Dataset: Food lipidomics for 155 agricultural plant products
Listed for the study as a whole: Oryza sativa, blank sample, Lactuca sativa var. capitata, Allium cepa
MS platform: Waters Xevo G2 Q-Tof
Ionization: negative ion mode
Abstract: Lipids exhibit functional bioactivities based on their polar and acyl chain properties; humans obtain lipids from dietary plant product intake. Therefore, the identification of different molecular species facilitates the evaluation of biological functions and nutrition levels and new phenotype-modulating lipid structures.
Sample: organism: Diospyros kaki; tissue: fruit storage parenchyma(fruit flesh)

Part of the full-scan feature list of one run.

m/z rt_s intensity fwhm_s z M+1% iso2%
138.019 746 1.1e2 3 - - -
219.836 747 3.3e2 3 - - -
199.808 747 1.4e2 2 - - -
221.846 747 2.1e2 2 - - -
182.836 747 1.3e2 1 - - -
320.715 747 3.7e2 3 - - -
344.184 747 9.8e1 2 - - -
112.984 748 1.1e2 2 - - -
159.976 748 3.2e2 2 - - -
197.805 748 3.8e2 4 - - -
671.470 748 2.3e2 2 - - -
148.052 748 1.8e2 1 - - -
110.040 748 1.7e2 3 - - -
139.005 748 1.4e2 3 - - -
134.038 749 1.6e2 2 - - -
243.898 749 2.1e2 3 - - -
130.991 749 1.1e2 2 - - -
160.897 749 9.5e1 2 - - -
199.804 750 2.1e2 2 - - -
134.896 750 1.4e2 2 - - -
324.960 750 1.0e2 2 - - -
219.846 750 4.3e2 2 - - -
124.051 750 2.5e2 1 - - -
137.031 750 2.0e2 2 - - -
136.046 750 1.4e2 2 - - -
119.949 751 2.5e2 2 - - -
195.811 751 2.5e2 1 - - -
102.929 751 1.1e2 2 - - -
221.841 751 2.9e2 5 - - -
322.711 751 4.5e2 1 - - -
669.450 751 3.5e2 2 - - -
144.881 751 4.5e2 2 - - -
159.892 751 1.9e2 1 - - -
671.472 752 1.2e2 2 - - -
187.939 753 1.5e2 1 - - -
286.750 753 9.6e1 3 - - -
320.716 753 4.2e2 3 - - -
670.444 753 1.8e2 1 - - -
136.052 754 1.8e2 1 - - -
148.049 754 1.4e2 4 - - -
181.939 754 1.2e2 1 - - -
160.889 754 1.3e2 2 - - -
195.810 754 2.4e2 2 - - -
138.018 755 1.6e2 2 - - -
142.880 755 2.8e2 8 - - -
159.978 755 2.5e2 2 - - -
299.204 755 3.2e2 9 - - -
107.025 755 2.8e2 1 - - -
219.841 755 2.5e2 3 - - -
182.834 755 2.2e2 2 - - -
158.972 755 4.6e2 3 - - -
322.713 755 4.2e2 4 - - -
221.843 756 4.3e2 2 - - -
133.015 756 1.1e2 4 - - -
123.052 756 2.1e2 1 - - -
671.469 757 1.0e2 3 - - -
110.043 757 1.6e2 2 - - -
320.721 757 4.2e2 2 - - -
142.884 758 3.1e2 4 - - -
201.960 758 1.1e2 1 - - -
119.947 758 1.2e2 3 - - -
123.056 758 2.8e2 1 - - -
121.043 758 1.2e2 2 - - -
324.717 759 1.8e2 1 - - -
221.838 760 2.9e2 2 - - -
226.897 760 1.4e2 3 - - -
137.036 760 2.1e2 5 - - -
263.891 760 1.2e2 3 - - -
695.469 760 9.5e1 2 - - -
243.900 760 2.0e2 1 - - -
699.492 760 1.2e2 2 - - -
219.850 761 3.1e2 2 - - -
106.042 761 2.3e2 6 - - -
197.812 761 9.6e1 2 - - -
671.457 761 1.6e2 2 - - -
322.717 761 3.8e2 2 - - -
187.940 761 2.1e2 4 - - -
696.475 761 1.2e2 3 - - -
231.930 761 2.2e2 2 - - -
123.022 761 1.5e2 2 - - -
182.839 762 2.6e2 2 - - -
318.718 762 2.1e2 3 - - -
124.053 762 1.3e2 1 - - -
320.714 762 3.0e2 4 - - -
142.883 762 2.7e2 2 - - -
221.844 763 3.6e2 5 - - -
315.835 763 1.1e2 2 - - -
139.005 763 2.2e2 3 - - -
695.472 764 4.2e2 3 - - -
150.068 764 1.4e2 2 - - -
147.055 764 1.2e2 3 - - -
299.197 764 1.1e2 2 - - -
182.838 764 3.6e2 2 - - -
696.457 764 2.0e2 3 - - -
318.718 764 1.0e2 3 - - -
219.848 765 3.6e2 3 - - -
134.031 765 2.7e2 2 - - -
133.014 765 1.5e2 3 - - -
695.459 765 3.7e2 3 - - -
142.881 766 2.4e2 2 - - -
136.054 766 1.6e2 3 - - -
320.714 766 4.3e2 4 - - -
144.879 766 3.7e2 3 - - -
123.057 766 1.9e2 2 - - -
669.446 768 2.7e2 2 - - -
160.841 769 1.9e2 3 - - -
255.825 769 1.6e2 4 - - -
303.937 769 1.3e2 3 - - -
127.053 769 1.8e2 2 - - -
261.893 769 4.4e2 1 - - -
263.888 769 2.1e2 1 - - -
102.932 769 1.8e2 3 - - -
143.865 769 1.5e2 3 - - -
695.467 769 2.8e2 3 - - -
142.884 770 1.7e2 3 - - -
148.051 770 1.3e2 3 - - -
189.859 770 3.2e2 3 - - -
107.025 771 1.3e2 3 - - -
669.444 771 3.4e2 2 - - -
318.722 771 1.2e2 3 - - -
243.899 771 3.6e2 2 - - -
142.881 771 2.4e2 1 - - -
160.842 771 3.3e2 1 - - -
324.714 771 2.5e2 4 - - -
137.038 771 1.5e2 2 - - -
174.953 772 3.1e2 1 - - -
671.468 772 1.5e2 2 - - -
162.841 772 2.4e2 2 - - -
216.880 772 1.4e2 3 - - -
121.044 772 1.2e2 2 - - -
197.811 772 3.0e2 1 - - -
130.039 773 2.4e2 3 - - -
245.891 774 1.1e2 2 - - -
174.953 774 3.8e2 2 - - -
121.039 774 2.2e2 3 - - -
320.716 774 4.2e2 4 - - -
106.043 774 2.3e2 2 - - -
322.711 775 3.2e2 2 - - -
148.051 775 1.4e2 3 - - -
162.838 775 2.2e2 2 - - -
261.890 775 2.5e2 3 - - -
142.884 775 2.0e2 3 - - -
182.834 775 1.8e2 2 - - -
162.834 775 1.5e2 3 - - -
136.050 775 1.1e2 2 - - -
324.712 776 2.1e2 2 - - -
160.838 776 1.8e2 2 - - -
146.965 776 4.3e2 6 - - -
219.848 776 4.2e2 2 - - -
160.846 776 2.3e2 3 - - -
158.973 777 2.4e2 2 - - -
144.885 777 2.1e2 3 - - -
695.454 777 2.0e2 2 - - -
106.040 777 1.9e2 4 - - -
148.047 777 1.6e2 1 - - -
187.860 778 2.1e2 5 - - -
100.936 778 2.0e2 3 - - -
137.008 778 1.4e2 2 - - -
324.716 779 2.0e2 2 - - -
261.897 779 1.9e2 3 - - -
144.880 779 2.9e2 5 - - -
158.975 779 2.9e2 3 - - -
188.972 779 1.2e2 2 - - -
189.859 780 2.6e2 4 - - -
695.471 780 1.8e2 2 - - -
130.966 780 1.8e2 4 - - -
100.933 780 2.3e2 3 - - -
169.878 780 1.1e2 6 - - -
162.837 780 2.1e2 2 - - -
160.842 780 2.1e2 2 - - -
121.042 780 1.9e2 2 - - -
324.711 781 3.2e2 3 - - -
304.915 781 2.5e2 6 - - -
132.868 781 1.6e2 2 - - -
121.037 781 1.0e2 2 - - -
136.054 781 3.5e2 1 - - -
162.839 782 3.6e2 1 - - -
189.855 782 1.6e2 5 - - -
180.916 783 2.2e2 2 - - -
210.949 783 2.2e2 2 - - -
137.009 783 1.1e2 1 - - -
146.963 784 3.3e2 2 - - -
318.724 784 2.2e2 2 - - -
148.054 784 1.1e2 2 - - -
134.033 784 2.6e2 2 - - -
261.896 784 2.4e2 1 - - -
142.881 784 2.3e2 2 - - -
141.871 784 1.0e2 2 - - -
189.862 785 3.0e2 3 - - -
144.056 785 2.5e2 2 - - -
136.050 785 1.5e2 5 - - -
130.038 785 1.4e2 2 - - -
160.842 786 3.8e2 4 - - -
219.847 786 3.4e2 5 - - -
324.709 786 2.5e2 3 - - -
130.967 786 1.8e2 2 - - -
106.038 786 1.8e2 1 - - -
134.866 786 2.7e2 3 - - -
322.713 786 4.1e2 9 - - -
146.967 786 3.4e2 2 - - -
107.025 786 1.4e2 6 - - -
162.838 787 3.2e2 4 - - -
123.053 787 9.5e1 4 - - -
324.714 787 3.1e2 4 - - -
158.976 787 1.2e2 3 - - -
182.839 787 1.7e2 3 - - -
132.868 788 1.6e2 3 - - -
174.957 789 4.4e2 2 - - -
100.933 789 1.5e2 6 - - -
189.857 789 2.8e2 3 - - -
133.016 790 3.0e2 1 - - -
219.843 790 4.4e2 4 - - -
134.038 790 1.7e2 3 - - -
144.881 790 3.3e2 3 - - -
160.840 790 4.3e2 2 - - -
182.923 791 2.7e2 2 - - -
107.022 791 1.1e2 3 - - -
146.969 791 2.1e2 2 - - -
221.841 791 2.0e2 3 - - -
189.863 791 2.4e2 2 - - -
219.848 792 4.4e2 1 - - -
187.860 792 3.9e2 7 - - -
132.872 792 1.2e2 2 - - -
189.858 793 4.1e2 1 - - -
144.881 793 2.3e2 2 - - -
123.055 793 1.2e2 2 - - -
257.820 794 1.4e2 2 - - -
210.948 794 2.4e2 3 - - -
322.714 794 3.0e2 3 - - -
106.043 794 1.8e2 3 - - -
121.037 794 1.1e2 3 - - -
136.053 794 2.0e2 1 - - -
197.808 795 3.3e2 2 - - -
141.868 795 1.8e2 3 - - -
182.838 795 1.1e2 2 - - -
169.881 795 1.3e2 3 - - -
109.045 795 3.2e2 3 - - -
199.802 795 1.0e2 2 - - -
162.840 796 1.8e2 2 - - -
100.933 796 1.3e2 2 - - -
148.045 796 1.2e2 3 - - -
146.964 796 3.4e2 1 - - -
142.884 796 2.5e2 2 - - -
107.024 796 1.4e2 2 - - -
221.846 797 3.0e2 5 - - -
189.858 797 2.8e2 2 - - -
160.844 797 2.0e2 9 - - -
146.938 797 1.4e2 4 - - -
324.721 797 2.3e2 1 - - -
136.862 797 1.5e2 3 - - -
168.886 797 1.2e2 4 - - -
137.011 798 1.5e2 2 - - -
142.879 798 2.3e2 2 - - -
143.864 798 1.2e2 2 - - -
100.933 798 1.2e2 2 - - -
263.887 798 1.7e2 4 - - -
107.031 798 9.8e1 2 - - -
219.845 799 4.3e2 4 - - -
318.726 799 2.9e2 3 - - -
324.715 799 2.0e2 3 - - -
160.841 799 2.9e2 3 - - -
182.920 799 2.6e2 2 - - -
123.054 799 1.1e2 2 - - -
187.865 800 3.1e2 3 - - -
146.967 800 2.5e2 2 - - -
137.009 800 4.0e2 1 - - -
123.057 800 2.8e2 2 - - -
214.880 800 1.6e2 3 - - -
119.023 800 1.6e2 4 - - -
121.043 801 1.6e2 3 - - -
106.037 801 1.9e2 3 - - -
206.970 801 3.8e2 1 - - -
189.856 801 2.4e2 2 - - -
257.822 801 1.6e2 3 - - -
210.952 802 2.4e2 2 - - -
221.843 802 3.6e2 3 - - -
122.040 802 1.8e2 2 - - -
102.948 802 9.8e1 2 - - -
278.740 803 2.1e2 4 - - -
132.865 803 2.6e2 2 - - -
146.964 803 2.2e2 4 - - -
182.921 803 2.8e2 2 - - -
137.038 803 1.1e2 2 - - -
144.877 803 4.2e2 2 - - -
145.051 803 1.4e2 3 - - -
195.813 803 1.2e2 2 - - -
141.867 804 3.6e2 3 - - -
324.712 804 2.4e2 3 - - -
137.011 804 1.8e2 1 - - -
252.997 804 2.4e2 2 - - -
299.004 804 1.0e2 2 - - -
210.951 804 2.7e2 2 - - -
320.716 804 4.4e2 3 - - -
142.885 804 1.5e2 4 - - -
187.860 805 2.6e2 4 - - -
136.862 805 2.2e2 3 - - -
148.054 805 2.2e2 2 - - -
206.974 805 1.8e2 5 - - -
109.044 805 3.7e2 3 - - -
214.881 805 1.3e2 3 - - -
116.026 805 1.2e2 2 - - -
223.835 805 9.8e1 2 - - -
189.857 806 1.4e2 2 - - -
107.023 806 1.5e2 3 - - -
168.885 806 1.4e2 2 - - -
162.840 806 1.2e2 3 - - -
182.836 806 1.2e2 2 - - -
164.835 807 1.4e2 3 - - -
160.844 807 2.7e2 2 - - -
136.054 807 1.5e2 2 - - -
123.060 807 1.0e2 3 - - -
100.934 807 3.2e2 2 - - -
134.037 807 2.9e2 4 - - -
324.714 807 1.4e2 2 - - -
180.922 808 3.7e2 3 - - -
322.720 808 2.9e2 3 - - -
252.998 808 2.2e2 2 - - -
141.866 808 2.2e2 1 - - -
168.884 808 3.4e2 3 - - -
106.046 808 1.3e2 2 - - -
134.034 809 1.1e2 2 - - -
257.818 809 2.3e2 2 - - -
131.036 809 1.4e2 2 - - -
180.921 810 4.7e2 2 - - -
276.743 810 2.2e2 2 - - -
143.862 810 1.6e2 2 - - -
189.860 810 2.8e2 4 - - -
141.024 810 1.8e2 1 - - -
136.863 810 4.1e2 1 - - -
320.718 810 3.9e2 1 - - -
221.845 810 2.4e2 1 - - -
195.811 810 1.9e2 3 - - -
122.036 810 1.6e2 2 - - -
127.049 811 9.7e1 4 - - -
261.894 811 3.3e2 1 - - -
219.844 811 3.2e2 2 - - -
182.922 811 2.9e2 2 - - -
110.027 811 1.2e2 2 - - -
142.880 811 2.4e2 2 - - -
162.843 812 1.6e2 5 - - -
168.885 812 1.5e2 3 - - -
276.738 812 2.3e2 4 - - -
160.844 812 2.2e2 2 - - -
320.714 812 3.2e2 2 - - -
263.888 812 1.9e2 2 - - -
324.707 812 1.4e2 2 - - -
210.953 813 3.6e2 2 - - -
341.051 813 3.5e2 4 - - -
205.924 813 2.9e2 2 - - -
130.969 813 9.7e1 2 - - -
219.841 813 4.5e2 1 - - -
199.802 813 3.9e2 3 - - -
141.869 813 2.6e2 1 - - -
191.024 814 9.5e1 1 - - -
106.037 814 1.8e2 2 - - -
174.955 814 1.7e2 4 - - -
324.717 814 1.6e2 2 - - -
303.938 814 1.5e2 2 - - -
109.040 814 4.6e2 5 - - -
144.882 814 2.0e2 2 - - -
278.738 815 2.8e2 2 - - -
234.763 815 1.1e2 2 - - -
160.840 815 2.6e2 4 - - -
280.736 815 1.2e2 4 - - -
106.041 815 2.3e2 1 - - -
125.875 815 1.1e2 2 - - -
162.835 815 1.0e2 2 - - -
223.838 815 9.9e1 2 - - -
182.921 816 4.6e2 2 - - -
189.863 816 2.2e2 3 - - -
168.884 816 1.6e2 3 - - -
141.867 816 2.1e2 2 - - -
257.817 816 1.2e2 3 - - -
180.923 817 4.5e2 3 - - -
187.861 817 2.8e2 2 - - -
210.949 817 2.8e2 2 - - -
119.026 817 1.4e2 4 - - -
320.717 817 2.9e2 2 - - -
136.861 817 2.3e2 5 - - -
195.811 817 2.5e2 2 - - -
106.039 818 4.1e2 2 - - -
156.056 818 1.5e2 3 - - -
257.821 818 1.3e2 2 - - -
146.965 818 2.8e2 2 - - -
278.736 818 3.9e2 2 - - -
341.038 818 1.7e2 2 - - -
162.836 818 1.3e2 3 - - -
197.807 819 3.5e2 2 - - -
137.010 819 1.2e2 5 - - -
295.047 819 1.4e2 2 - - -
132.866 819 4.2e2 3 - - -
182.837 820 1.8e2 5 - - -
187.862 820 4.5e2 2 - - -
134.034 820 2.7e2 3 - - -
182.926 820 2.3e2 2 - - -
107.022 820 2.5e2 2 - - -
199.802 820 9.9e1 3 - - -
210.950 821 4.1e2 3 - - -
144.885 821 1.8e2 3 - - -
164.920 821 1.1e2 2 - - -
